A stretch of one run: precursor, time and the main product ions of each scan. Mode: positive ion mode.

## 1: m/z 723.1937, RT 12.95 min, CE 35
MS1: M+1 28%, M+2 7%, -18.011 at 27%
m/z: 258.116 441.171 527.447 535.441 560.218 561.073 664.463
RelativeIntensity: 77 83 71 89 65 100 76

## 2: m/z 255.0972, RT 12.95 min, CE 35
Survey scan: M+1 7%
m/z: 122.912 130.199 236.938
RelativeIntensity: 100 1 2

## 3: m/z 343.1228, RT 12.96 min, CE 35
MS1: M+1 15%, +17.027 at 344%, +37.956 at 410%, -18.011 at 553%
m/z: 163.183 221.770 261.234 268.231 283.259 284.150 288.874 296.361 314.351 315.350 325.343 326.262
RelativeIntensity: 3 2 2 3 2 2 2 2 100 4 5 3

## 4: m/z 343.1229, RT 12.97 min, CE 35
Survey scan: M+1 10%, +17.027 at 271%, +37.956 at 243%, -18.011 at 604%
m/z: 159.077 181.047 236.096 239.183 289.207 296.204 301.198 312.209 324.395 325.163 325.828
RelativeIntensity: 3 4 2 2 2 1 4 2 100 8 5

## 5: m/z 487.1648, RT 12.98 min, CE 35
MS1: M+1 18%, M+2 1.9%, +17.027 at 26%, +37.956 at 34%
m/z: 149.013 324.739
RelativeIntensity: 21 100

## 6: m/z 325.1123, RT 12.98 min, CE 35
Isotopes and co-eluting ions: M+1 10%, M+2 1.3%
m/z: 126.950 127.983 144.915 146.051 162.906 163.897 218.011 248.037 254.037 259.149 259.906 269.161 270.284 272.088 289.334 290.013 298.327 308.137
RelativeIntensity: 7 5 9 7 11 12 2 3 7 3 10 100 15 25 16 78 11 10

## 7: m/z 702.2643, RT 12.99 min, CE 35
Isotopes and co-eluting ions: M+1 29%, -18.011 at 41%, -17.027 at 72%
m/z: 378.048 473.941 522.352 539.678 596.260 615.364 665.621
RelativeIntensity: 100 43 38 23 45 28 40

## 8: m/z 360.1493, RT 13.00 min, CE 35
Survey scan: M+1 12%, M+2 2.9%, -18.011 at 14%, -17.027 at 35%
m/z: 127.057 144.971 162.931 179.908 197.983 259.049 289.217 297.255 306.911 324.718 341.410 342.328 342.984
RelativeIntensity: 2 3 5 10 4 2 4 2 7 100 14 24 38

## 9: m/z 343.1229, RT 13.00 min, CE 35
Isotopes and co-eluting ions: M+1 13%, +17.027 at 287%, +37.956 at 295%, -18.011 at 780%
m/z: 102.922 163.013 180.987 218.189 297.331 324.297 325.262 325.890 327.200
RelativeIntensity: 3 6 5 3 3 100 5 11 3

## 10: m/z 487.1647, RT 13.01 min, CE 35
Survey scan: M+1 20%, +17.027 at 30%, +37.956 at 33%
m/z: 145.146 163.131 208.851 216.967 259.921 271.225 288.905 324.969 349.242 371.416 375.355 429.426 458.661 469.289
RelativeIntensity: 15 3 8 5 4 4 14 100 4 6 4 3 11 16

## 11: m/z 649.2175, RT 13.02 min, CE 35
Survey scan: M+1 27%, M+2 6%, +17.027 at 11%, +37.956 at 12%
m/z: 253.301 264.941 288.236 289.303 304.980 324.288 324.924 343.268 378.839 469.367 486.880 590.319 620.343 630.340
RelativeIntensity: 5 4 6 27 6 25 100 9 6 12 95 5 7 8

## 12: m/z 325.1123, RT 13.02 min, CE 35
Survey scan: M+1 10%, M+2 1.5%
m/z: 126.981 144.815 145.865 162.975 163.933 254.148 259.174 259.948 268.147 269.138 270.180 270.946 272.063 288.839 289.886 298.291 307.083 307.895
RelativeIntensity: 4 9 9 13 14 7 5 7 27 100 9 8 25 22 89 9 4 7

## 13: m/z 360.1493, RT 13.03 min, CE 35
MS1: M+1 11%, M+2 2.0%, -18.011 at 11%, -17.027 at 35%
m/z: 105.960 127.063 163.037 179.943 198.121 276.309 276.971 288.997 306.164 306.892 324.169 324.945 342.793
RelativeIntensity: 1 4 4 5 7 3 3 17 2 11 33 100 87

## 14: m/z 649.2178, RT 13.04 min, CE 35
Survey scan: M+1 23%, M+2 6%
m/z: 241.164 258.774 271.097 288.821 324.331 325.047 440.508 467.805 468.716 485.445 486.310 487.008 631.618 632.308
RelativeIntensity: 2 3 8 12 19 100 2 2 4 4 32 29 7 4

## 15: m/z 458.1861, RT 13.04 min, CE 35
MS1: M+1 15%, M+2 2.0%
m/z: 143.128 171.139 202.180 217.090 412.127 440.484 441.351
RelativeIntensity: 72 57 59 28 81 100 63

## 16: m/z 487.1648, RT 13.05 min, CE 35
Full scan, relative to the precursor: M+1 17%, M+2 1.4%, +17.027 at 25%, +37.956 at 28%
m/z: 176.968 207.188 222.829 229.185 241.110 243.139 257.909 259.088 263.232 288.699 316.204 325.048 336.930 354.690 360.208 396.662 441.125 468.431
RelativeIntensity: 4 6 6 3 9 3 4 8 7 43 6 100 6 3 5 4 2 4

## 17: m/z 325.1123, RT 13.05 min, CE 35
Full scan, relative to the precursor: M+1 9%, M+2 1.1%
m/z: 126.927 128.068 144.888 146.036 163.948 213.119 247.064 253.917 259.054 259.954 268.169 269.185 270.135 271.134 272.045 289.045 289.853 308.071
RelativeIntensity: 4 5 10 5 16 3 4 11 8 14 27 100 5 3 27 21 84 12

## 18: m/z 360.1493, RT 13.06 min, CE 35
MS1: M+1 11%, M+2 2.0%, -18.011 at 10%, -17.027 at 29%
m/z: 145.101 162.886 180.018 198.020 258.263 259.116 276.810 287.325 288.966 300.176 307.195 322.196 323.345 324.925 342.815
RelativeIntensity: 3 1 12 5 2 3 3 2 10 2 2 2 2 100 65

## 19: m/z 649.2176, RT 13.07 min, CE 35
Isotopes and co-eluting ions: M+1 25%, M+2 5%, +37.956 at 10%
m/z: 223.004 247.138 258.223 270.979 276.202 288.699 301.216 306.263 324.948 342.215 486.718 504.155 595.341
RelativeIntensity: 2 2 2 7 3 16 3 2 100 5 30 5 2

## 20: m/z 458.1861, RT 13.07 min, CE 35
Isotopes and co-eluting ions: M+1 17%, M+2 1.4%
m/z: 134.099 277.969 312.036 334.292 411.285 413.371 429.179 439.504 440.433
RelativeIntensity: 44 51 66 19 19 100 29 72 44

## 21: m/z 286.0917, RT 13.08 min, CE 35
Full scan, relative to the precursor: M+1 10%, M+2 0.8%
m/z: 123.913 124.966
RelativeIntensity: 100 69

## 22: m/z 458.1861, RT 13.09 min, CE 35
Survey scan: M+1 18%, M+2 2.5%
m/z: 177.160 329.271 398.681 411.051 440.319
RelativeIntensity: 66 70 100 88 99

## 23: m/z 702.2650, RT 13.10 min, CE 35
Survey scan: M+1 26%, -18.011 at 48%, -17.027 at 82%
m/z: 360.207 377.657 395.769 399.353 432.717 437.943 462.188 467.971 491.567 499.343 540.065 648.174 681.314
RelativeIntensity: 26 73 12 19 56 11 17 16 22 22 100 29 20

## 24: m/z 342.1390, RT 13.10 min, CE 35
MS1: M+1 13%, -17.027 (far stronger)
m/z: 127.022 144.919 156.898 162.910 180.141 223.163 228.869 240.302 245.208 258.914 271.047 288.224 289.011 310.093 323.247 325.047 326.151 326.950
RelativeIntensity: 3 14 2 19 19 8 5 8 4 3 12 3 69 4 10 100 8 10

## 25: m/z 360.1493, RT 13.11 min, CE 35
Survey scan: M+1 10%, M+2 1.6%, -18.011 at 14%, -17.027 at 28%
m/z: 324.550 325.253 340.836 342.598 344.107
RelativeIntensity: 49 41 19 100 19

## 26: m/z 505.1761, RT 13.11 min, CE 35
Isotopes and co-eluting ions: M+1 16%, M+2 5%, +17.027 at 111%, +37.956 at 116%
m/z: 144.991 213.114 224.234 233.218 253.046 254.077 259.073 271.937 288.942 289.889 311.155 313.255 324.790 325.990 341.911 486.490 487.184 488.032
RelativeIntensity: 5 4 6 4 3 5 4 4 12 23 4 7 31 100 4 10 9 5

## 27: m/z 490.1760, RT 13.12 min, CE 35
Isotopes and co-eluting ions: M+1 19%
m/z: 147.946 288.798 308.886 309.892 325.062 327.695 472.143
RelativeIntensity: 100 2 1 5 3 7 1

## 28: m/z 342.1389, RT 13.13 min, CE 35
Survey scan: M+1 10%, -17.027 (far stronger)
m/z: 126.959 145.023 162.133 162.989 165.045 180.014 213.139 223.172 252.997 256.942 259.191 271.102 287.911 289.057 299.321 307.260 325.242 325.868
RelativeIntensity: 18 21 9 26 5 24 6 5 24 4 8 37 55 100 13 12 90 8

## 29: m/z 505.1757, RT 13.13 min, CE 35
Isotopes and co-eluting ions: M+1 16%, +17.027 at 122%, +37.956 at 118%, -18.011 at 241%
m/z: 163.194 175.193 222.948 224.089 255.074 272.015 289.103 313.314 324.873 325.981 342.773 371.136 451.129 459.514 460.306 470.425 487.388 488.278
RelativeIntensity: 4 3 4 3 12 15 5 18 55 100 4 3 3 4 5 4 16 7

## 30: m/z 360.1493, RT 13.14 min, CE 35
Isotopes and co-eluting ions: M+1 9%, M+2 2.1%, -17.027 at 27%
m/z: 126.971 180.097 325.976 342.821 343.720
RelativeIntensity: 15 14 42 100 27

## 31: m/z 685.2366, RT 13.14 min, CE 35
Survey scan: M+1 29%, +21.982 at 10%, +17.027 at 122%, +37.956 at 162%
m/z: 288.734 313.023 461.180 667.495
RelativeIntensity: 41 32 21 100

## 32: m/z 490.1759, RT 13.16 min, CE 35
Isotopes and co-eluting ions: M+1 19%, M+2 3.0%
m/z: 148.027 309.809 324.706
RelativeIntensity: 100 6 3

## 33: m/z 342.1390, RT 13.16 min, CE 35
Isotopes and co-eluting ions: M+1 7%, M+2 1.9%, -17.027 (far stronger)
m/z: 144.914 165.117 169.037 170.098 179.985 205.123 211.086 271.093 286.815 288.780 306.860 319.029 325.079
RelativeIntensity: 9 1 1 1 19 1 2 17 3 67 3 3 100

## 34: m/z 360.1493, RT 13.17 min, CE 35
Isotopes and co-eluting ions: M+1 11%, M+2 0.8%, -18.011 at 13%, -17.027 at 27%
m/z: 153.852 187.018 221.107 256.215 276.019 303.103 312.287 344.292 346.019
RelativeIntensity: 100 38 75 33 42 70 70 62 33

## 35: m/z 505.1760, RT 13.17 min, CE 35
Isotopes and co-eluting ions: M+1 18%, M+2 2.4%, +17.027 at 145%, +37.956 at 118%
m/z: 163.000 166.023 170.070 197.017 254.298 255.130 257.237 270.928 290.049 311.099 312.994 321.171 324.919 325.997 342.161 343.224 487.413 488.038
RelativeIntensity: 10 7 6 5 27 7 12 11 31 9 14 8 78 100 8 34 6 8

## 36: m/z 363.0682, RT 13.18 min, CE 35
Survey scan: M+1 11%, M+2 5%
m/z: 191.131 197.096 201.118 214.206 246.980 272.242 281.112 281.722 282.889 291.151 308.862 317.181 319.398 326.375 327.042 341.943 344.795 345.759
RelativeIntensity: 3 6 17 2 3 20 100 7 3 2 4 5 2 6 18 6 43 6

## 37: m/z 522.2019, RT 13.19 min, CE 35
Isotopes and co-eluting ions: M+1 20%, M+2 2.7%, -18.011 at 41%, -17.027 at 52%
m/z: 162.979 180.907 183.224 199.074 253.179 271.095 276.819 288.981 307.087 323.179 325.033 342.771 360.394 486.490 487.229 503.594 504.770 505.381
RelativeIntensity: 1 1 1 1 3 7 3 19 7 2 100 49 2 32 3 2 23 5

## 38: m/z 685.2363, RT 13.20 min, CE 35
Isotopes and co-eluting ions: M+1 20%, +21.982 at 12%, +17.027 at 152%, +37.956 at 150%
m/z: 325.045 370.667 400.370 411.375 667.410
RelativeIntensity: 54 47 57 89 100

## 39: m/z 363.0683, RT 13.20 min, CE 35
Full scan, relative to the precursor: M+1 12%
m/z: 191.088 192.983 200.909 209.050 263.187 272.185 273.161 277.846 278.926 281.071 281.910 287.168 317.200 318.123 326.865 342.943 343.908 344.954
RelativeIntensity: 7 2 5 2 4 18 3 2 3 100 26 2 2 2 28 2 9 34

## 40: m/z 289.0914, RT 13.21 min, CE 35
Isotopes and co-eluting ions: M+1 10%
m/z: 96.976 98.920 108.980 117.064 126.975 145.008 150.967 168.907 193.049 211.010 223.091 225.082 235.116 241.102 243.115 253.199 261.159 271.064
RelativeIntensity: 7 8 9 8 62 18 7 10 7 17 11 11 6 12 10 27 12 100

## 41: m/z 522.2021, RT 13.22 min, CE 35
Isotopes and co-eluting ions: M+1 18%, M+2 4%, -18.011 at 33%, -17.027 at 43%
m/z: 179.998 222.865 235.249 253.181 270.283 283.107 288.285 288.955 306.830 324.271 325.058 340.673 342.696 486.231 487.071 503.098 504.136 504.912
RelativeIntensity: 2 3 11 2 2 6 12 23 7 18 100 2 88 34 25 4 20 9

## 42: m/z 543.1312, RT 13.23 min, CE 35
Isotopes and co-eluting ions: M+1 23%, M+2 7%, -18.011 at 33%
m/z: 363.112 381.083
RelativeIntensity: 27 100

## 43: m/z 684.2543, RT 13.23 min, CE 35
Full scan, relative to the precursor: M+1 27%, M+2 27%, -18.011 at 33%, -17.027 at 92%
m/z: 308.934 313.010 324.835 325.735 429.325 487.426 488.034 552.241
RelativeIntensity: 32 88 40 19 38 30 100 15

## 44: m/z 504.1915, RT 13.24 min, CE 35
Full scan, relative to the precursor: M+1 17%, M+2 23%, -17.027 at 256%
m/z: 145.115 161.868 162.952 176.935 223.054 246.983 252.771 259.120 270.885 288.923 306.169 324.928 342.105 459.382 474.372 486.729
RelativeIntensity: 3 3 3 4 12 3 2 2 5 21 3 100 20 6 7 12

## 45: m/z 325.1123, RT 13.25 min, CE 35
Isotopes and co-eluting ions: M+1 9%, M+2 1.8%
m/z: 96.977 126.904 144.900 162.886 199.113 217.004 223.101 229.033 240.931 246.940 252.981 258.817 268.166 269.148 271.148 288.104 288.912 307.111
RelativeIntensity: 3 13 19 31 2 3 3 2 2 4 11 18 24 5 31 19 100 10

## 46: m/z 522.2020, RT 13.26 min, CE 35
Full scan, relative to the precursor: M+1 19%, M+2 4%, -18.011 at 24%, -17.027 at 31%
m/z: 162.896 177.980 180.956 183.137 235.094 249.011 254.926 271.138 297.214 298.140 306.716 324.822 341.818 342.817 486.332 503.304 504.159 504.842
RelativeIntensity: 6 6 3 7 2 4 3 11 6 2 3 100 15 75 16 10 21 11

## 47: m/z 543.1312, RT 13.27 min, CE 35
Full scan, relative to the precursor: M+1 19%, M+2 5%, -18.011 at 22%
m/z: 363.105 381.122
RelativeIntensity: 24 100

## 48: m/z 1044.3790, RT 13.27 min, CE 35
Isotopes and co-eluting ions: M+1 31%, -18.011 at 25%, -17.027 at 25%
m/z: 1044.478
RelativeIntensity: 100

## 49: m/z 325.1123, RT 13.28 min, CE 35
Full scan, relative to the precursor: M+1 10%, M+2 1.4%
m/z: 96.997 127.016 144.999 162.877 212.160 216.997 223.074 246.933 252.950 258.090 258.914 268.163 269.198 271.029 287.000 288.288 288.956 307.029
RelativeIntensity: 3 12 19 32 2 3 3 5 10 5 13 45 11 36 2 26 100 11

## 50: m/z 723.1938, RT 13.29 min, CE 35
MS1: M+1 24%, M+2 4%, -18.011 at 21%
m/z: 381.336 441.088 543.525 668.402 678.812
RelativeIntensity: 28 35 35 100 46

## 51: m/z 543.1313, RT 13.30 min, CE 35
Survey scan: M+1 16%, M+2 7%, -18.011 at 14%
m/z: 363.096 381.174
RelativeIntensity: 27 100

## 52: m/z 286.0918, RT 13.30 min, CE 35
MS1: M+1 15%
m/z: 123.942
RelativeIntensity: 100

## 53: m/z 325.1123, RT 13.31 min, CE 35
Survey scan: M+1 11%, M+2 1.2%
m/z: 96.914 126.872 145.046 162.929 198.994 212.157 216.847 223.144 229.065 247.006 252.888 258.739 268.126 269.212 271.020 288.154 288.861 306.948
RelativeIntensity: 3 13 18 34 2 2 4 2 2 5 10 18 64 13 33 15 100 13

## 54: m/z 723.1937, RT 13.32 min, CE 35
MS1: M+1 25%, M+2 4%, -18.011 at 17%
m/z: 309.348 381.325 427.464 543.031 547.860 561.032
RelativeIntensity: 85 100 74 40 40 64

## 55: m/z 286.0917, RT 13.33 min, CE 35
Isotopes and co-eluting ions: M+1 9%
m/z: 123.906 268.263
RelativeIntensity: 100 2

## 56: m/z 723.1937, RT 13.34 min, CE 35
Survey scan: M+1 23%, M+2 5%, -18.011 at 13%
m/z: 218.135 543.146 581.449 606.346
RelativeIntensity: 54 68 100 42

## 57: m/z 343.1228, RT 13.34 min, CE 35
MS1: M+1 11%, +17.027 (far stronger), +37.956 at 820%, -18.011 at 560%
m/z: 127.980 169.192 188.083 197.179 216.057 218.069 264.917 271.257 275.050 288.755 289.918 297.261 298.111 314.393 315.317 324.302 325.356 326.180
RelativeIntensity: 2 2 2 2 3 2 2 6 3 2 7 2 2 100 9 69 25 8

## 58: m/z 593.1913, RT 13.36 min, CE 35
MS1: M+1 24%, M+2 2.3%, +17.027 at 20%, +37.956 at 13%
m/z: 230.939 284.936 308.915 310.939 328.034 328.930 386.956 405.066 412.253 429.039 440.662 443.037 459.820 460.959 556.585 574.123 575.006 576.189
RelativeIntensity: 7 83 12 30 4 15 4 13 5 3 21 41 10 100 4 4 5 6

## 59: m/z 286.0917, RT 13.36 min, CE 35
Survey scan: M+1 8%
m/z: 123.942 268.259
RelativeIntensity: 100 2

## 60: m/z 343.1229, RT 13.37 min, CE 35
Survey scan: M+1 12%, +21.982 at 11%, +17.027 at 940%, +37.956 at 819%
m/z: 145.986 154.004 170.937 173.169 181.095 185.187 199.140 243.025 262.033 290.113 299.274 301.982 314.369 324.371 326.379 328.179
RelativeIntensity: 3 2 1 2 2 2 2 1 1 6 2 2 100 69 5 2

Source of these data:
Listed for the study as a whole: Petroselinum crispum, blank sample
Acquired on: LTQ-FT (Thermo Fisher Scientific)
Sample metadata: tissue: shoot; organism: Petroselinum crispum; cultivar: Paramount; treatment: greenhouse grown, 34S labeled
Dataset: LC-MS analysis of parsley
Accession: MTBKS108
